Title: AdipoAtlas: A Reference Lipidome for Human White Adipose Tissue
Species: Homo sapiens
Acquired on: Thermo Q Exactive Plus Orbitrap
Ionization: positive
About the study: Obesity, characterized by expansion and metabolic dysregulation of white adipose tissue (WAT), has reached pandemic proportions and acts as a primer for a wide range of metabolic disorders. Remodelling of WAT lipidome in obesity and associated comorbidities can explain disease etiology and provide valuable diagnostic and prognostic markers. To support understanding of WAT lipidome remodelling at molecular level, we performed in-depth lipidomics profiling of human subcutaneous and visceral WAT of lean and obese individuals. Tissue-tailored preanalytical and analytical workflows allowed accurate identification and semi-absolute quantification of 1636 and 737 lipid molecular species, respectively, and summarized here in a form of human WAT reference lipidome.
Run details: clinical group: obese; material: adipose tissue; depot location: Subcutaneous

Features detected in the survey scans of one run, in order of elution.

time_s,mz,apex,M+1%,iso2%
1,100.076,2.5e6,-,-
1,109.101,8.9e5,-,-
1,115.076,6.5e5,-,-
2,216.096,1.6e6,-,-
2,214.094,1.4e6,11,-
2,123.080,1.1e6,-,-
3,129.091,1.1e6,13,-
3,143.107,9.9e5,-,-
3,141.091,9.3e5,-,-
3,125.096,7.5e5,-,-
3,111.044,7.2e5,-,-
3,127.112,7.0e5,10,-
3,101.060,6.8e5,-,-
3,125.060,4.9e5,10,-
3,214.095,1.7e6,-,-
3,121.065,8.5e5,-,-
3,115.076,7.1e5,-,-
3,115.039,6.9e5,-,-
3,208.043,5.9e5,-,-
3,139.075,5.0e5,-,-
4,160.023,2.3e6,-,-
4,298.082,9.6e5,-,-
4,299.079,6.8e5,-,-
4,225.043,4.0e6,-,-
4,126.023,1.6e6,-,-
4,119.086,1.4e6,12,-
4,215.095,5.6e5,-,-
5,125.024,5.1e5,-,-
5,100.076,2.5e6,-,-
5,109.102,1.0e6,-,-
5,121.101,5.1e5,15,-
6,228.069,1.0e6,-,-
6,113.024,6.3e5,-,-
6,128.020,5.0e5,-,-
8,170.027,1.8e6,-,-
8,159.031,2.8e6,-,-
8,160.023,2.3e6,-,-
8,126.023,1.5e6,10,-
8,111.081,6.7e5,-,-
9,123.079,1.1e6,-,-
10,142.996,8.9e5,-,-
11,214.070,2.1e6,-,-
11,139.075,5.4e5,-,-
11,113.096,5.0e5,-,-
12,214.095,2.0e6,8,61
12,119.086,1.5e6,-,-
12,109.029,1.4e6,-,-
12,101.097,1.4e6,-,-
12,101.024,9.6e5,10,-
12,115.076,7.8e5,-,-
12,115.039,6.7e5,-,-
12,225.043,4.3e6,-,-
12,225.060,4.3e6,-,-
12,214.085,1.8e6,-,-
12,170.027,1.5e6,-,-
12,109.102,1.1e6,-,-
13,114.074,7.2e5,-,-
13,127.076,6.5e5,-,-
13,215.095,5.9e5,-,-
14,119.086,1.4e6,-,-
14,170.027,1.4e6,-,-
16,113.060,7.1e5,-,-
16,115.076,5.9e5,-,-
16,214.084,2.1e6,-,-
17,214.070,1.8e6,-,-
18,100.076,2.5e6,-,-
18,214.095,1.9e6,-,-
19,225.043,3.8e6,-,-
19,160.023,2.0e6,8,-
19,215.089,2.0e6,-,-
19,208.043,7.5e5,-,-
19,226.042,7.2e5,-,-
19,128.020,6.2e5,-,-
19,119.086,1.5e6,-,-
19,121.065,9.3e5,-,-
20,214.070,1.8e6,-,-
21,159.030,3.1e6,7,-
21,170.027,1.5e6,8,-
21,149.023,1.1e6,-,-
22,297.082,4.6e6,-,-
22,214.085,2.1e6,-,-
22,160.023,2.0e6,-,-
22,101.097,1.2e6,-,-
22,142.996,7.8e5,-,-
22,225.060,4.3e6,-,-
22,115.076,6.5e5,9,-
22,371.101,6.4e5,32,-
23,159.138,1.0e6,-,-
23,109.102,9.0e5,-,-
23,208.043,6.2e5,-,-
23,127.076,5.9e5,-,-
23,125.024,5.2e5,-,-
24,109.029,1.3e6,-,-
24,129.091,1.2e6,-,-
24,113.060,9.0e5,-,-
24,127.112,6.1e5,-,-
24,115.112,5.5e5,-,-
24,139.112,5.3e5,-,-
24,100.076,2.6e6,-,-
25,159.031,2.1e6,-,-
25,124.087,2.6e6,-,-
25,123.080,5.3e5,-,-
28,160.023,2.0e6,-,-
28,214.084,1.8e6,-,-
28,214.095,1.4e6,-,-
28,215.087,1.0e6,-,-
28,109.102,9.4e5,-,-
28,119.086,1.4e6,-,-
28,129.091,9.6e5,-,-
28,208.043,6.9e5,-,-
28,127.112,5.8e5,-,-
29,140.996,1.1e6,-,-
29,214.097,9.1e5,-,-
30,114.092,5.6e6,6,-
30,146.980,5.1e6,5,-
30,143.118,1.9e6,-,-
30,213.160,1.5e6,-,-
30,127.087,1.4e6,-,-
30,113.071,1.2e6,-,-
30,132.102,1.2e6,-,-
30,128.107,9.3e5,-,-
30,126.092,7.7e5,-,-
30,169.134,7.1e5,-,-
30,118.087,7.1e5,-,-
30,227.175,6.4e5,-,-
30,124.087,6.4e5,-,-
30,171.149,5.7e5,-,-
30,111.092,3.7e6,8,-
30,129.102,1.9e6,-,-
30,259.148,1.7e6,18,-
30,102.128,1.4e6,-,-
30,139.123,1.3e6,-,-
30,116.107,1.0e6,-,-
30,113.108,9.8e5,-,-
30,182.985,9.4e5,8,-
30,101.108,8.6e5,-,-
30,171.186,6.3e5,-,-
30,144.138,5.4e5,-,-
31,100.076,4.9e6,-,-
32,100.076,5.6e6,-,-
32,124.087,1.8e6,-,-
32,126.103,6.0e5,-,-
33,146.980,4.1e6,-,-
35,210.058,1.3e6,11,-
35,167.013,8.8e5,-,-
37,103.956,1.3e6,-,-
37,118.065,2.1e6,10,-
40,214.095,6.4e5,-,-
40,220.935,5.3e5,-,-
40,100.076,5.8e6,-,-
42,103.956,1.2e6,-,-
43,158.027,5.8e6,-,-
44,146.980,4.3e6,-,-
44,177.055,4.9e5,-,-
44,288.922,6.1e5,-,-
47,118.065,2.1e6,-,-
47,103.956,1.2e6,-,-
48,125.986,1.6e6,-,-
48,101.080,5.4e5,-,-
49,167.013,1.0e6,-,-
50,149.023,6.2e5,-,-
51,214.095,6.8e5,-,-
52,146.980,4.2e6,-,-
53,214.084,6.5e5,-,-
56,144.063,5.6e5,-,-
57,481.281,2.8e6,57,-
57,424.933,1.0e6,-,-
57,473.619,8.7e5,-,-
57,760.461,7.5e5,-,-
57,492.969,5.8e5,-,-
57,468.960,5.7e6,61,-
57,591.346,3.0e6,-,-
57,408.252,2.8e6,45,-
57,454.618,2.6e6,47,-
57,185.065,2.2e6,-,-
57,452.780,2.1e6,-,-
57,470.611,1.7e6,60,-
57,657.386,1.4e6,63,-
57,738.449,1.4e6,77,-
57,507.794,1.1e6,-,-
57,475.294,1.0e6,-,-
57,106.087,9.6e5,-,-
57,463.768,8.4e5,-,-
57,463.284,8.3e5,-,-
57,150.113,8.1e5,-,-
57,595.846,7.9e5,-,-
57,485.781,6.7e5,-,-
57,494.288,5.9e5,-,-
57,206.894,5.7e5,-,-
57,553.830,5.4e5,-,-
57,531.817,5.3e5,-,-
58,512.986,4.7e6,76,-
58,694.422,4.1e6,79,-
58,155.054,4.0e6,-,-
58,317.143,3.9e6,-,-
58,218.920,3.7e6,-,-
58,527.661,3.4e6,85,-
58,525.307,3.0e6,60,-
58,503.294,2.9e6,48,-
58,569.333,2.9e6,55,-
58,630.860,2.8e6,50,-
58,547.320,2.7e6,61,-
58,564.821,2.7e6,46,-
58,716.435,2.7e6,73,-
58,608.847,2.6e6,62,-
58,613.359,2.4e6,69,-
58,437.254,2.1e6,39,-
58,346.223,1.9e6,-,-
58,132.077,1.8e6,-,-
58,498.782,1.6e6,61,-
58,557.012,1.6e6,93,-
58,476.769,1.4e6,-,-
58,323.181,1.3e6,-,-
58,634.876,1.3e6,-,-
58,674.887,1.3e6,76,-
58,666.391,1.1e6,-,-
58,586.363,1.1e6,-,-
58,679.398,1.1e6,-,-
58,284.910,1.1e6,-,-
58,421.752,1.1e6,-,-
58,514.638,1.0e6,121,-
58,551.820,1.0e6,-,-
58,593.824,9.4e5,-,-
58,487.791,8.8e5,-,-
58,410.729,8.2e5,-,-
58,377.726,8.2e5,-,-
58,267.183,8.1e5,-,-
58,502.970,7.8e5,-,-
58,439.732,7.6e5,-,-
58,488.270,7.2e5,-,-
58,532.320,6.7e5,99,-
58,489.297,6.5e5,-,-
58,445.270,6.1e5,-,-
58,419.742,5.8e5,-,-
58,555.336,5.7e5,-,-
58,430.265,4.1e6,40,-
58,273.117,4.0e6,-,-
58,465.286,3.8e6,40,-
58,352.898,3.0e6,-,-
58,346.707,2.9e6,-,-
58,420.885,2.8e6,-,-
58,586.834,2.7e6,61,-
58,136.048,2.6e6,-,-
58,542.337,2.5e6,93,-
58,459.268,2.4e6,44,-
58,520.795,2.1e6,54,-
58,499.962,2.1e6,51,-
58,488.873,2.0e6,-,-
58,534.312,1.9e6,-,-
58,485.287,1.9e6,103,-
58,635.372,1.7e6,71,-
58,652.873,1.7e6,68,-
58,565.283,1.6e6,-,-
58,302.196,1.6e6,-,-
58,455.936,1.6e6,58,-
58,415.241,1.5e6,-,-
58,401.724,1.5e6,37,-
58,405.196,1.5e6,-,-
58,454.756,1.3e6,83,-
58,364.225,1.2e6,-,-
58,399.738,1.2e6,-,-
58,529.313,1.2e6,-,-
58,571.687,1.2e6,-,-
58,556.860,1.2e6,-,-
58,487.801,1.2e6,-,-
58,422.882,1.1e6,-,-
58,411.234,1.1e6,-,-
58,488.295,1.1e6,62,-
58,350.196,1.1e6,-,-
58,243.942,1.1e6,-,-
58,517.646,1.0e6,70,-
58,529.807,9.9e5,-,-
58,702.863,9.8e5,-,-
58,393.228,9.6e5,-,-
58,549.798,9.5e5,-,-
58,483.759,9.4e5,-,-
58,509.804,9.4e5,-,-
58,624.848,9.4e5,-,-
58,451.215,8.9e5,-,-
58,423.777,8.8e5,-,-
58,461.745,8.5e5,-,-
58,615.837,8.1e5,-,-
58,441.260,8.0e5,101,-
58,354.895,8.0e5,-,-
58,527.785,7.7e5,-,-
58,505.772,7.6e5,-,-
58,107.967,7.5e5,-,-
58,417.719,6.2e5,-,-
58,575.843,6.0e5,-,-
58,490.869,5.9e5,-,-
58,533.323,5.8e5,-,-
58,539.268,5.0e5,-,-
58,724.396,4.9e5,-,-
59,498.901,4.6e6,-,-
59,454.284,4.5e6,-,-
59,452.278,4.5e6,21,-
59,319.136,3.7e6,-,-
59,566.889,2.5e6,-,-
59,236.072,2.3e6,-,-
59,542.808,2.2e6,75,-
59,324.694,2.1e6,38,-
59,204.123,2.0e6,-,-
59,348.723,1.8e6,34,-
59,439.609,1.8e6,63,-
59,591.848,1.7e6,-,-
59,357.698,1.6e6,49,-
59,423.737,1.5e6,-,-
59,345.152,1.5e6,-,-
59,367.208,1.3e6,-,-
59,509.312,1.3e6,59,-
59,144.102,1.2e6,-,-
59,313.210,1.1e6,-,-
59,370.736,1.0e6,-,-
59,443.765,9.9e5,-,-
59,337.700,9.4e5,-,-
59,406.236,9.3e5,-,-
59,432.743,8.8e5,-,-
59,229.091,8.5e5,-,-
59,445.750,8.5e5,-,-
59,484.638,8.4e5,-,-
59,573.833,8.3e5,-,-
59,383.214,7.8e5,-,-
59,194.118,7.4e5,-,-
59,701.411,7.2e5,84,-
59,449.222,7.0e5,-,-
59,279.155,7.0e5,-,-
59,467.302,7.0e5,-,-
59,592.318,6.9e5,-,-
59,824.485,6.9e5,-,-
59,203.089,6.8e5,-,-
59,444.244,6.5e5,-,-
59,511.309,6.1e5,-,-
59,181.010,5.5e5,-,-
59,357.236,5.3e6,34,-
59,379.249,4.8e6,35,-
59,159.028,4.0e6,-,-
59,361.169,3.6e6,17,51
59,401.262,3.4e6,40,-
59,333.207,3.4e6,32,-
59,246.206,2.8e6,-,-
59,368.720,2.8e6,32,-
59,379.711,2.2e6,30,-
59,386.238,2.1e6,28,-
59,477.231,1.7e6,-,-
59,469.628,1.7e6,-,-
59,390.733,1.6e6,56,-
59,445.288,1.5e6,45,-
59,433.205,1.5e6,-,-
59,389.178,1.4e6,-,-
59,486.255,1.3e6,-,-
59,481.262,1.3e6,-,-
59,242.926,1.2e6,-,-
59,407.189,1.2e6,-,-
59,653.336,1.0e6,-,-
59,154.098,1.0e6,-,-
59,304.696,1.0e6,-,-
59,465.778,9.6e5,-,-
59,335.685,9.2e5,-,-
59,371.228,8.9e5,-,-
59,140.105,8.7e5,-,-
59,139.050,8.4e5,-,-
59,662.359,8.4e5,-,-
59,229.155,7.7e5,-,-
59,554.329,7.6e5,-,-
59,532.297,7.6e5,-,-
59,381.727,6.7e5,-,-
59,303.105,6.5e5,-,-
59,495.241,6.3e5,-,-
59,571.811,6.3e5,-,-
59,138.091,6.3e5,-,-
59,253.066,5.9e5,-,-
59,184.108,5.9e5,-,-
59,355.712,5.8e5,-,-
59,398.202,5.6e5,-,-
60,129.052,5.8e6,-,-
60,428.249,5.7e6,17,-
60,402.233,5.4e6,17,-
60,137.046,5.2e6,-,-
60,692.406,4.9e6,33,-
60,335.223,4.6e6,38,-
60,446.260,4.1e6,20,-
60,253.128,4.1e6,-,-
60,384.223,3.9e6,14,-
60,104.107,3.6e6,-,-
60,168.123,3.6e6,-,-
60,349.183,2.9e6,-,-
60,326.709,2.9e6,42,-
60,327.201,2.8e6,-,-
60,736.432,2.6e6,40,-
60,272.186,2.4e6,-,-
60,423.275,2.3e6,-,-
60,521.257,2.2e6,-,-
60,578.339,1.9e6,-,-
60,162.113,1.7e6,-,-
60,393.210,1.7e6,-,-
60,245.100,1.6e6,-,-
60,609.309,1.5e6,-,-
60,437.236,1.4e6,-,-
60,622.365,1.4e6,-,-
60,780.459,1.4e6,-,-
